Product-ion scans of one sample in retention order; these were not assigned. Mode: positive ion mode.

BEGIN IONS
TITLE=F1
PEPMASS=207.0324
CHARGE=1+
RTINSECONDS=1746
204.1129 10
196.9875 6
196.0476 10
192.9559 100
189.9899 6
189.1122 87
188.0454 20
184.1095 7
172.0851 5
166.0152 11
165.0926 11
162.9304 14
161.0087 10
151.1453 21
149.1525 20
147.0658 8
137.1079 8
125.0747 42
113.1166 4
108.9414 4
99.1270 4
83.0962 5
END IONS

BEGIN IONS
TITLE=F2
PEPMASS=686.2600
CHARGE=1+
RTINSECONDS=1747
669.6408 8
668.6572 23
667.4908 11
641.6838 8
623.4957 9
605.2277 5
563.0836 4
545.4758 4
496.1790 4
431.8697 6
431.0557 100
430.0752 30
429.0664 43
413.4114 5
373.0125 4
371.1873 8
357.0471 18
356.1909 7
355.0873 24
343.0335 11
341.0821 8
281.0833 4
END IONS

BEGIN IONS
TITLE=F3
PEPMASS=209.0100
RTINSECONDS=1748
194.9495 5
193.8491 9
192.9290 100
191.0511 45
180.9978 12
179.1480 3
177.0773 3
167.0520 9
165.0896 2
163.1679 5
153.0882 4
151.1006 4
149.0822 6
139.0878 3
133.1190 2
113.0771 2
END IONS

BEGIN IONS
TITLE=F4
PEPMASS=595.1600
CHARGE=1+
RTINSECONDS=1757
586.2994 29
578.3948 23
577.6022 100
576.8003 59
550.4524 21
549.5121 83
539.3853 26
537.2945 37
536.1367 19
535.3611 32
534.4802 28
531.7665 37
519.2579 17
514.4287 14
513.2095 15
497.4066 20
488.3117 21
377.2709 41
357.0184 27
355.1572 42
311.2398 17
241.2058 13
END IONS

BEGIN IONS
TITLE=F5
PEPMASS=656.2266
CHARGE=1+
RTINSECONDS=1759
593.1130 20
445.1117 40
429.0678 3
389.0919 3
371.9523 2
371.0667 100
355.0665 34
297.0458 5
281.0296 2
223.0309 24
206.9967 8
END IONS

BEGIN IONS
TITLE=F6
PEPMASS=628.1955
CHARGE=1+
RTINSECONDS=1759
611.1542 13
610.4749 4
593.2036 30
445.2011 37
389.1339 6
372.1656 4
371.0930 100
355.0761 17
342.3388 4
341.2797 13
240.9184 3
223.0346 38
207.0979 10
END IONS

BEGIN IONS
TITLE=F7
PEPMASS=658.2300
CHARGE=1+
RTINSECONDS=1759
595.1396 35
594.0284 7
447.1204 48
446.1706 9
445.1400 14
431.1591 4
391.1388 4
390.2243 3
373.1168 100
372.1294 40
371.1104 55
357.1002 36
356.1042 13
355.0723 19
299.1618 5
298.1860 3
225.0070 12
223.9963 12
223.0170 27
209.0603 3
208.0145 3
207.0437 8
END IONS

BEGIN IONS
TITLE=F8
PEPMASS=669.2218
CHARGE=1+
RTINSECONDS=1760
651.6263 100
650.9750 76
623.9044 62
611.7364 90
609.2920 59
606.4821 27
605.6456 75
595.3950 36
571.5388 93
551.3516 53
549.4582 92
545.5661 28
538.1913 36
537.3621 34
521.1818 36
520.2004 30
484.4144 92
387.2749 35
367.2511 48
341.1641 39
279.2340 27
183.0858 31
END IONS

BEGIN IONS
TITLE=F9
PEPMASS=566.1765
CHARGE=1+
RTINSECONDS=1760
549.4471 2
548.5416 8
547.9196 12
521.0602 100
506.3391 2
503.2438 15
461.1789 11
429.4253 2
372.1409 2
371.2363 4
298.9243 24
297.0891 26
281.0161 34
223.0088 14
END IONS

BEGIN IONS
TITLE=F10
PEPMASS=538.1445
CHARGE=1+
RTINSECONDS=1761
505.1056 7
417.0352 84
416.0397 10
415.0406 11
361.0270 21
360.0258 7
346.9747 31
345.9760 10
344.9793 11
343.0132 18
301.0592 100
300.0623 39
299.0623 71
283.0485 78
282.0520 25
281.0516 62
221.0841 14
184.0732 13
169.0500 7
167.0556 24
151.0418 17
149.0450 93
END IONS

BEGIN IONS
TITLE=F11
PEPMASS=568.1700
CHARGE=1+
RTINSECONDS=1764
559.8219 4
551.4874 8
550.4655 14
549.7239 6
533.5057 4
524.2339 3
523.1796 100
522.2242 10
505.3159 22
504.2919 4
487.4982 3
481.3165 5
477.4962 3
463.2807 16
301.1134 16
299.0778 12
283.0186 11
282.2573 4
281.0804 8
225.0598 6
223.1132 4
209.1454 4
END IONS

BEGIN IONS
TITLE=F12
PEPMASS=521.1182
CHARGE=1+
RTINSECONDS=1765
505.2079 7
504.4188 14
503.3834 69
502.4478 25
476.2676 15
475.4482 11
463.3672 7
461.3647 13
458.2361 6
457.3768 7
417.0957 13
416.1948 26
415.4460 22
414.4854 8
374.1318 70
373.0148 22
342.0872 9
298.9867 25
297.0436 37
281.0348 100
223.0547 52
207.0367 9
END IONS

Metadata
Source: Mus musculus
Mass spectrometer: LTQ Orbitrap Velos
Sample: material: lung; method: lipidomics LC-MS/MS positive mode, LTQ Orbitrap Velos; time: 2 days
Dataset: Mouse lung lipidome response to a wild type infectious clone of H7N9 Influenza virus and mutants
